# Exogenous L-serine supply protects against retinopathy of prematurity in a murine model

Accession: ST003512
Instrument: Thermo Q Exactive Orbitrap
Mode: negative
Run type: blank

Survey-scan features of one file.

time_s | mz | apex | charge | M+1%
86 | 173.0649 | 2.4e4 | - | -
86 | 337.1835 | 1.7e4 | - | -
86 | 183.0103 | 1.6e4 | - | -
86 | 214.8316 | 1.6e4 | - | -
86 | 166.0972 | 1.6e4 | - | -
86 | 184.0695 | 1.4e4 | - | -
86 | 682.9897 | 1.2e4 | - | -
86 | 91.0129 | 1.2e4 | - | -
86 | 76.9565 | 1.1e4 | - | -
86 | 154.0396 | 9.8e3 | - | -
88 | 205.1082 | 2.4e4 | - | -
88 | 83.0104 | 1.9e4 | - | -
88 | 208.0827 | 1.6e4 | - | -
88 | 124.0139 | 1.3e4 | - | -
89 | 100.9844 | 1.5e4 | - | -
89 | 323.1674 | 1.1e4 | - | -
91 | 313.1744 | 1.3e4 | - | -
92 | 187.0976 | 3.3e4 | - | -
92 | 283.1303 | 1.3e4 | - | -
92 | 182.0921 | 1.0e4 | - | -
93 | 94.9964 | 3.3e4 | - | -
94 | 203.1038 | 1.1e4 | - | -
96 | 106.0989 | 1.3e4 | - | -
97 | 116.9582 | 1.1e4 | - | -
98 | 254.1150 | 2.4e4 | - | -
98 | 353.2146 | 1.6e4 | - | -
98 | 211.0805 | 1.5e4 | - | -
98 | 242.0785 | 1.4e4 | - | -
98 | 263.1041 | 1.3e4 | - | -
98 | 242.1149 | 1.3e4 | - | -
98 | 256.1193 | 1.2e4 | - | -
98 | 131.0621 | 1.2e4 | - | -
98 | 145.0142 | 1.2e4 | - | -
98 | 97.0507 | 1.1e4 | - | -
98 | 162.0488 | 1.1e4 | - | -
98 | 341.2056 | 1.0e4 | - | -
100 | 254.1037 | 1.8e4 | - | -
100 | 69.9006 | 1.5e4 | - | -
100 | 309.1519 | 1.4e4 | - | -
100 | 125.0455 | 1.2e4 | - | -
101 | 215.1038 | 3.6e4 | - | -
101 | 284.1255 | 2.5e4 | - | -
101 | 88.4678 | 2.3e4 | - | -
101 | 281.1146 | 2.2e4 | - | -
101 | 100.6561 | 1.9e4 | - | -
101 | 280.0942 | 1.8e4 | - | -
101 | 139.0692 | 1.8e4 | - | -
101 | 91.0127 | 1.8e4 | - | -
101 | 195.0874 | 1.8e4 | - | -
101 | 156.0301 | 1.7e4 | - | -
101 | 148.0865 | 1.7e4 | - | -
101 | 291.1101 | 1.7e4 | - | -
101 | 236.0930 | 1.6e4 | - | -
101 | 121.0030 | 1.6e4 | - | -
101 | 265.1196 | 1.5e4 | - | -
101 | 258.0987 | 1.5e4 | - | -
101 | 108.0271 | 1.4e4 | - | -
101 | 204.0958 | 1.4e4 | - | -
101 | 276.0993 | 1.2e4 | - | -
101 | 233.1033 | 1.2e4 | - | -
101 | 161.0536 | 1.2e4 | - | -
101 | 145.0822 | 1.1e4 | - | -
101 | 145.0190 | 1.0e4 | - | -
103 | 280.1306 | 1.3e4 | - | -
104 | 256.9601 | 1.4e4 | - | -
104 | 82.9529 | 1.2e4 | - | -
104 | 313.1743 | 1.2e4 | - | -
104 | 124.0059 | 1.1e4 | - | -
105 | 513.1640 | 2.6e4 | - | -
105 | 221.0295 | 1.6e4 | - | -
105 | 125.0536 | 1.5e4 | - | -
105 | 108.0464 | 1.3e4 | - | -
105 | 135.9437 | 1.3e4 | - | -
105 | 254.2196 | 1.3e4 | - | -
105 | 283.1766 | 9.2e3 | - | -
108 | 233.9231 | 1.9e4 | - | -
108 | 221.7878 | 1.8e4 | - | -
108 | 212.8335 | 1.7e4 | - | -
108 | 137.0262 | 1.7e4 | - | -
108 | 233.1535 | 1.6e4 | - | -
108 | 323.1675 | 1.5e4 | - | -
108 | 299.1479 | 1.5e4 | - | -
108 | 258.9200 | 1.5e4 | - | -
108 | 183.0299 | 1.4e4 | - | -
108 | 283.3490 | 1.1e4 | - | -
108 | 208.9333 | 9.8e3 | - | -
108 | 337.1834 | 8.9e3 | - | -
109 | 84.4676 | 2.3e4 | - | -
109 | 69.8999 | 2.0e4 | - | -
109 | 96.9836 | 1.9e4 | - | -
109 | 139.0057 | 1.9e4 | - | -
109 | 109.0601 | 1.8e4 | - | -
109 | 327.1900 | 1.6e4 | - | -
109 | 215.0562 | 1.2e4 | - | -
109 | 119.0388 | 1.2e4 | - | -
109 | 187.1709 | 9.5e3 | - | -
109 | 91.7180 | 9.4e3 | - | -
109 | 204.9335 | 8.7e3 | - | -
110 | 273.1097 | 1.3e4 | - | -
110 | 72.0078 | 1.3e4 | - | -
